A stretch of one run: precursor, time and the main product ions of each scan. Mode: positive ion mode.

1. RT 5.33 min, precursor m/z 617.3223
Weak (up to 5%): [347.122	492.239	281.159	508.206	558.011	454.196]
Medium (5 to 20%): [314.151	316.168	148.072	367.150	203.085	615.307	303.167	326.152	181.104	539.998	365.134	328.168	146.056	349.140	510.222]
Strong (20 to 50%): [617.324	327.164]
Very strong (over 50%): [313.149	202.082	315.164	180.100	325.148]

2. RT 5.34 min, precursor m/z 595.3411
Weak (up to 5%): [304.170	470.259	124.075]
Medium (5 to 20%): [181.103	305.182]
Strong (20 to 50%): [303.167]
Very strong (over 50%): [180.100]

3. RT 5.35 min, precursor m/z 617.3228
Weak (up to 5%): [456.212	365.134	146.056	347.122	281.159	283.174	558.009	508.207]
Medium (5 to 20%): [617.322	316.167	148.072	367.150	314.152	615.309	181.103	203.085	349.139	510.221	303.166	328.167	540.000	326.151]
Strong (20 to 50%): [327.164	325.148]
Very strong (over 50%): [315.164	202.082	180.100	313.148]

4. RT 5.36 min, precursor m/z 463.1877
Weak (up to 5%): [367.150	460.328	348.109	233.077	135.116	349.139	255.156	159.116	362.267	181.106	460.264	125.096	227.119	251.172	109.102	161.132	133.101	443.260	287.199]
Medium (5 to 20%): [347.106	180.100	461.278	461.247	243.081	341.152	269.187	461.332]
Very strong (over 50%): [463.188]

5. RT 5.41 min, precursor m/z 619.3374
Weak (up to 5%): [289.940	337.101	314.154	353.951	457.976	367.152]
Medium (5 to 20%): [477.982	316.168	558.009	148.072	180.100	313.147	475.987	617.326	393.965	455.982	415.967	328.166	203.085	413.971	325.148	331.949	541.001]
Strong (20 to 50%): [327.164	619.342]
Very strong (over 50%): [315.164	202.082	539.998]

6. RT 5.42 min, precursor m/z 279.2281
Medium (5 to 20%): [95.085	81.071	215.117	107.085	233.128	145.101	131.085	93.069	159.117	147.115	79.055	203.100	105.069	135.115	133.099	109.101	121.100	173.133	203.056	206.112	241.069	169.067	183.081	119.084	193.036	269.103]
Strong (20 to 50%): [224.123]
Very strong (over 50%): [277.174]

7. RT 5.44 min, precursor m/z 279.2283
Medium (5 to 20%): [121.100	93.069	81.070	107.085	109.102	147.115	277.144	119.084	135.115	133.100	105.069	79.054	91.055	233.129	176.078	215.119	149.131	202.127	203.099	169.067	131.084	159.114	145.100	197.009	161.131]
Strong (20 to 50%): [224.123	95.086]
Very strong (over 50%): [277.174]

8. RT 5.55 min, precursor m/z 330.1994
Weak (up to 5%): [149.094	135.116	145.100	96.091	151.108	131.085	97.100	159.117	293.209	201.044	219.054	209.067	328.251	265.213	247.204	83.085	123.080]
Medium (5 to 20%): [105.032	109.100	95.086	81.070	123.044	93.070	133.101	107.084	121.099]
Very strong (over 50%): [330.200	149.059]

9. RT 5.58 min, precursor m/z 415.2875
Weak (up to 5%): [161.132	145.101	215.178	135.115	159.116	211.144	133.100	121.101	109.100	119.084	107.085	95.085	149.129	381.310	81.071	157.100	358.276	189.161	149.094	201.161]
Medium (5 to 20%): [357.274	147.115]
Very strong (over 50%): [413.261]

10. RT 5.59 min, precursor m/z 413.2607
Weak (up to 5%): [392.743	355.257	401.748	411.216	392.244	401.247	215.176	309.253	356.262	147.115	145.100	107.085	402.250	357.270	135.114	393.245	149.131	121.099	159.114	201.161	337.248	133.098	119.084]
Very strong (over 50%): [413.261]

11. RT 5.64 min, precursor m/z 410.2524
Medium (5 to 20%): [199.145	373.268	213.162	147.115	201.161	159.116	161.131	107.085	245.150	133.100	319.237	227.178	227.142	121.100	109.100	135.115]
Strong (20 to 50%): [401.247	392.242	145.099	337.249	215.176	356.262	392.744	401.749	310.258	149.131]
Very strong (over 50%): [355.258	309.254]

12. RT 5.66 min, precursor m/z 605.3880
Medium (5 to 20%): [409.245	373.269	402.250	365.130	409.745	180.100	418.249	411.256	445.220	261.106	337.246	465.244	393.245	310.259	602.350	356.259	400.241]
Strong (20 to 50%): [355.258	605.385	392.743	603.371	309.254	410.754	447.236]
Very strong (over 50%): [401.248	401.750	392.244	410.252]

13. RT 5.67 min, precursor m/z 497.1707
Weak (up to 5%): [375.137	234.079	261.105	495.293	494.307	107.085	95.085	145.100	278.068	159.114	147.114	93.070	109.101	376.141	383.097	161.131	119.084	133.099	163.073	381.308	171.116	149.093]
Medium (5 to 20%): [277.064	382.092	129.051]
Strong (20 to 50%): [381.089	233.076]
Very strong (over 50%): [497.171]

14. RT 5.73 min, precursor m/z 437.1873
Weak (up to 5%): [303.118	371.206	119.084	133.099	434.254	107.084	95.085	161.128	353.191	135.079	173.130	121.098	435.335	163.112	335.180	81.071	109.101	159.115	375.250	180.101	147.115	145.101	434.322	185.129	123.078	125.095]
Medium (5 to 20%): [435.264]
Very strong (over 50%): [437.187]

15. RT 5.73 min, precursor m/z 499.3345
Weak (up to 5%): [147.115	233.150	111.080	135.115	121.099	189.162	175.146	107.084	185.131	376.140	95.084	145.099	119.084	393.312	133.100]
Medium (5 to 20%): [129.051	261.107	187.146	173.130	161.131	201.161	497.284	278.069	159.115]
Strong (20 to 50%): [277.064	375.136	499.331]
Very strong (over 50%): [497.171]

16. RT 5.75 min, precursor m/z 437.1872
Weak (up to 5%): [371.204	303.118	353.195	119.084	434.251	95.085	161.130	147.114	121.099	369.191	159.115	389.211	125.095	263.078	109.100	107.085	245.065	149.131	149.096	434.291	145.099	351.176	173.129	135.079	199.144	69.070]
Medium (5 to 20%): [435.265]
Very strong (over 50%): [437.187]

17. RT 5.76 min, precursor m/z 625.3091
Weak (up to 5%): [477.981	558.007	211.092	438.210	475.987]
Medium (5 to 20%): [539.998	437.208]
Strong (20 to 50%): [625.310	623.022]
Very strong (over 50%): [622.019]

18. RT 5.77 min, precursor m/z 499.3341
Medium (5 to 20%): [159.116	129.051	375.134	201.161	147.116	233.151	497.315	187.147	175.146	497.288	133.099	185.130	145.100	149.131	135.115	95.086	107.084	111.080	163.145	121.099	189.161	393.309]
Strong (20 to 50%): [277.065	499.330	173.131	161.131	261.107]
Very strong (over 50%): [497.170]

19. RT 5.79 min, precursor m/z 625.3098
Weak (up to 5%): [477.982	558.005	211.090	438.213	227.125	393.964	475.987	455.981]
Medium (5 to 20%): [437.207	539.997]
Strong (20 to 50%): [625.310	623.022]
Very strong (over 50%): [622.020]

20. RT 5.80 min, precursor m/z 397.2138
Medium (5 to 20%): [351.181	369.186	159.116	259.116	229.072	81.070	245.066	147.115	395.141	247.083	95.086	109.101	217.068	133.102	335.185	372.211	395.193	197.075	231.087	201.143	215.021	329.158	259.082	107.084]
Strong (20 to 50%): [395.236]
Very strong (over 50%): [397.213	371.204	353.194]

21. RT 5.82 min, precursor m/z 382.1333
Medium (5 to 20%): [201.163	175.146	380.208	380.288	123.113	380.244	93.069	259.087	214.039	131.085	203.176	86.096	247.083	119.087	213.158]
Strong (20 to 50%): [379.247	380.328	159.116	95.084	133.100	379.276	147.117	145.100	107.084	161.130]
Very strong (over 50%): [213.035	382.129	379.326]

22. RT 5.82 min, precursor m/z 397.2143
Medium (5 to 20%): [259.084	93.068	145.102	369.186	159.116	354.201	372.209	395.233	209.113	229.072	147.116	119.084	335.188	109.099	135.115	395.277	395.163	241.071	121.100	155.069	173.131	137.058	261.098]
Strong (20 to 50%): [351.181	247.082]
Very strong (over 50%): [353.195	371.206	397.217]

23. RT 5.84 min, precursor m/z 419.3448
Strong (20 to 50%): [159.115	215.176	201.162	135.115	121.099	133.099	175.147	145.099	109.100	119.085	283.240	149.132	81.070	189.163	107.083	163.147	95.086	384.330	173.131	105.068	353.191]
Very strong (over 50%): [383.325	417.222	255.207	417.257	161.130	147.115	416.304]

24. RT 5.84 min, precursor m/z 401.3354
Medium (5 to 20%): [133.099	145.100	399.255	383.325	159.116	95.086	165.090	105.070	81.069	105.032	163.145	381.303]
Strong (20 to 50%): [399.299	255.206	259.083	109.101	147.114	149.132	121.100	161.131	135.116	335.185	119.083	354.197	107.085	399.211]
Very strong (over 50%): [353.195	371.204]

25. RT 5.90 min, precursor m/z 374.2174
Medium (5 to 20%): [107.085	215.176	95.086	175.145	109.101	133.100	121.100	247.167	105.069	201.161	120.081	245.161	275.198	261.182	93.070	145.100	229.191	221.150]
Strong (20 to 50%): [132.079	130.064	135.115	250.138	147.115	149.130	161.131	358.277]
Very strong (over 50%): [249.136	357.273]

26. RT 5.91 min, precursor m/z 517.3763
Weak (up to 5%): [357.273	413.233	468.262	264.261	121.101	488.372	261.107	277.172	432.244	499.288	281.171	107.085	161.132	279.152	135.112	501.310	261.143	451.262	159.114]
Medium (5 to 20%): [515.296	467.261	431.239	514.312	487.367	450.257]
Strong (20 to 50%): [515.362	449.250]
Very strong (over 50%): [517.377]

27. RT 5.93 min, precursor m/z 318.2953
Medium (5 to 20%): [151.063]
Strong (20 to 50%): [105.032	106.036]
Very strong (over 50%): [149.058	150.061]

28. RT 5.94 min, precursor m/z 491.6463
Weak (up to 5%): [106.036	345.058	372.076	160.989	273.073	477.102	336.088	249.039]
Medium (5 to 20%): [371.074	335.093	476.101	215.019	389.084	285.059	197.009	267.049	150.061	178.999]
Strong (20 to 50%): [105.032	475.097]
Very strong (over 50%): [334.091	149.057]

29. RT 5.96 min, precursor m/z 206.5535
Medium (5 to 20%): [95.048	116.996	199.039	106.036]
Strong (20 to 50%): [160.989	77.040]
Very strong (over 50%): [197.009	105.033	178.998]

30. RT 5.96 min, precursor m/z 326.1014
Weak (up to 5%): [207.047	200.043	95.048	163.021	226.059	77.038]
Medium (5 to 20%): [199.042	225.057	150.061	181.031	106.035	303.068]
Very strong (over 50%): [149.057	105.032]

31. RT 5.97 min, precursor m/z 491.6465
Weak (up to 5%): [106.036	345.058	372.076	160.989	273.073	336.088	477.103]
Medium (5 to 20%): [371.074	335.093	215.019	476.100	389.083	285.059	197.009	267.049	150.061	178.999]
Strong (20 to 50%): [105.032	475.097]
Very strong (over 50%): [334.090	149.057]

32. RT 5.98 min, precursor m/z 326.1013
Weak (up to 5%): [95.048	207.046	77.037	200.045	163.022	251.071	201.042]
Medium (5 to 20%): [199.041	225.057	181.030	150.061	106.036	303.065]
Very strong (over 50%): [149.058	105.033]

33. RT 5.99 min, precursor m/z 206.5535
Weak (up to 5%): [119.083]
Medium (5 to 20%): [95.048	77.038	198.013	117.000	106.041	184.002]
Strong (20 to 50%): [160.989]
Very strong (over 50%): [105.033	197.008	178.998]

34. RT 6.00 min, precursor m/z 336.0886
Weak (up to 5%): [216.022	77.038	151.063	233.029	198.013]
Medium (5 to 20%): [150.061	160.989	285.059	106.036	267.049	95.048]
Strong (20 to 50%): [197.009	178.999]
Very strong (over 50%): [105.033	149.057	215.019]

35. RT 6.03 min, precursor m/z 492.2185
Weak (up to 5%): [345.059	106.036	160.989	372.077	273.074	249.040	336.089]
Medium (5 to 20%): [371.075	215.019	389.085	285.060	335.094	476.102	267.050	197.009	150.061	178.999]
Strong (20 to 50%): [105.033	475.099]
Very strong (over 50%): [334.092	149.058]

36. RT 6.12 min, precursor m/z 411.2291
Weak (up to 5%): [95.087	409.250	107.085	245.062	159.114	81.070	215.019	119.083	255.207	161.130	147.113	91.054	135.113	263.075	149.060	105.068	133.064	397.302	105.033	109.101	409.334	267.050	373.219	157.099	211.090	163.110	355.213]
Very strong (over 50%): [411.230]

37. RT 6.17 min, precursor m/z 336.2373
Strong (20 to 50%): [261.094	243.090	325.197	133.098	109.099	81.067	141.127	319.187	178.999	83.083	334.269	155.141	93.069	160.988	161.131	233.066	267.048	285.061	119.084	79.054	217.071]
Very strong (over 50%): [105.033	215.018	247.081	229.068	149.058	95.085	197.008]

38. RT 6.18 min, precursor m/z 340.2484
Medium (5 to 20%): [163.073	95.086	81.069	285.060	178.998	337.099	247.078	149.058	338.233	337.197	151.071	105.068	245.062	313.161	147.113	131.001	267.051	123.115	261.092	263.075	217.073	329.194]
Strong (20 to 50%): [105.033	215.020	121.028	197.008]
Very strong (over 50%): [338.103	340.246]

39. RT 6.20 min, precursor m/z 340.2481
Medium (5 to 20%): [119.084	338.198	313.169	215.019	337.199	331.174	109.099	95.086	217.072	149.130	163.148	337.094	191.057	296.300	81.072	197.007	209.063	157.103	123.114	151.109	177.043]
Strong (20 to 50%): [105.032	338.231]
Very strong (over 50%): [340.249	338.103	163.072]

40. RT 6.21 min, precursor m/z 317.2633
Weak (up to 5%): [123.116	83.085	161.129	97.100	105.069	121.099	93.069	135.115	245.224	137.131	71.086	67.056	149.131	137.094	106.036	175.145]
Medium (5 to 20%): [95.085	81.070	150.061	109.100	147.116	133.099	119.084	107.084	141.125	155.142]
Strong (20 to 50%): [105.033]
Very strong (over 50%): [149.058]

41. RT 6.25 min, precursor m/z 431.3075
Weak (up to 5%): [429.307	429.254	273.215	211.144	113.058	149.094	131.085	173.131]
Medium (5 to 20%): [157.100	147.114	254.196	159.115	121.099	405.153	175.109	355.257	431.309	109.100	133.099	171.115	414.299	197.131	145.098	423.163]
Strong (20 to 50%): [413.297	272.205]
Very strong (over 50%): [271.201	253.191]

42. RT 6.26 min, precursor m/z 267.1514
Medium (5 to 20%): [249.146	215.019	179.000	159.032	265.134	205.036	107.085	213.073	199.062	121.100	133.059	91.054	147.117	109.099	93.068	105.071	191.156	243.086	193.039	163.108	173.012	227.057	245.095	145.097	211.149	159.058]
Very strong (over 50%): [267.153	265.258]

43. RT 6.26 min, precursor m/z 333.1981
Weak (up to 5%): [249.061	247.081	231.051	215.021	217.068	95.086	119.082	197.007	245.063	135.114	67.055	83.085	199.059	213.074	189.087	318.200	131.084	93.069	79.055	149.131	106.037	229.069]
Medium (5 to 20%): [333.196	150.062	331.180]
Strong (20 to 50%): [105.033]
Very strong (over 50%): [149.058]

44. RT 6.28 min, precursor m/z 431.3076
Medium (5 to 20%): [405.157	413.298	254.195	147.115	159.115	133.099	121.100	175.109	423.166	255.205	355.255	107.084	273.213	145.099	387.149	414.302	429.303	171.114	173.131	113.058	429.254	211.143	431.309	109.099]
Strong (20 to 50%): [157.099	272.205]
Very strong (over 50%): [271.201	253.191]

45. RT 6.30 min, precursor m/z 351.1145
Weak (up to 5%): [349.229	349.191	247.080	231.088	133.099	109.099	147.117	95.082	245.066	277.136	349.278	329.190	107.084	215.018	223.101	105.068	217.071	81.068	334.304	69.045	327.180	189.158	299.139	166.093	261.095]
Medium (5 to 20%): [165.088	311.182]
Very strong (over 50%): [351.114]

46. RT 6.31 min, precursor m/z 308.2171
Weak (up to 5%): [189.040	193.119	122.056	95.086	133.099	197.010	106.063]
Medium (5 to 20%): [178.119	107.083	165.107	193.140	288.192	207.134	306.202	262.213	81.070	244.203	166.113	291.214	119.085	135.079	292.280	125.094	270.183]
Strong (20 to 50%): [290.206	291.275]
Very strong (over 50%): [164.104	192.135]

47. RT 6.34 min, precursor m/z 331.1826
Weak (up to 5%): [91.054	95.085	106.038	329.193	164.074	191.059	311.184	135.116	105.067	222.003	209.065	245.065	159.116	135.043	97.065]
Medium (5 to 20%): [150.061]
Strong (20 to 50%): [163.073	119.048	331.182	105.032]
Very strong (over 50%): [149.058]

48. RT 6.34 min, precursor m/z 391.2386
Weak (up to 5%): [369.140	79.055	222.184	119.048	263.075	105.031	159.112	335.188	123.118	277.106	151.108	133.101	247.077	145.097	271.116]
Medium (5 to 20%): [149.059	389.220	245.067	387.140	329.193	163.075	149.095	365.157	223.189	353.194]
Strong (20 to 50%): [224.197	166.121]
Very strong (over 50%): [391.239]

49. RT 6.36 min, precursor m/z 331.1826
Weak (up to 5%): [95.086	329.194	209.068	147.114	91.054	137.095	311.183	245.065	81.071	120.052	259.117	133.099	98.061	149.090	241.069	105.070]
Medium (5 to 20%): [135.042	164.077	150.062]
Strong (20 to 50%): [163.073	105.033	119.048	331.182]
Very strong (over 50%): [149.058]

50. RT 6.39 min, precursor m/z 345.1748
Weak (up to 5%): [95.084	209.065	158.978	135.115	109.100	164.076	107.083	91.057	133.098	81.066	137.058	149.131	121.098	123.116	343.170	283.146	165.052]
Medium (5 to 20%): [105.032	343.218	233.050	215.041	290.112]
Strong (20 to 50%): [163.073]
Very strong (over 50%): [345.175	289.113]

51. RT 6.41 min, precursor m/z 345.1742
Weak (up to 5%): [290.117	325.212	95.086	125.095	135.117	106.035	197.012	79.054	228.971	91.052	121.098	335.181	93.069]
Medium (5 to 20%): [163.074	233.050	284.288	215.041]
Strong (20 to 50%): [289.111	105.032]
Very strong (over 50%): [343.218	345.174]

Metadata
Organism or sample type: Homo sapiens
Mass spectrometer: impact
Method: C18 RP-UHPLC, positive mode, Bruker Maxis Impact
Material: Stool
Data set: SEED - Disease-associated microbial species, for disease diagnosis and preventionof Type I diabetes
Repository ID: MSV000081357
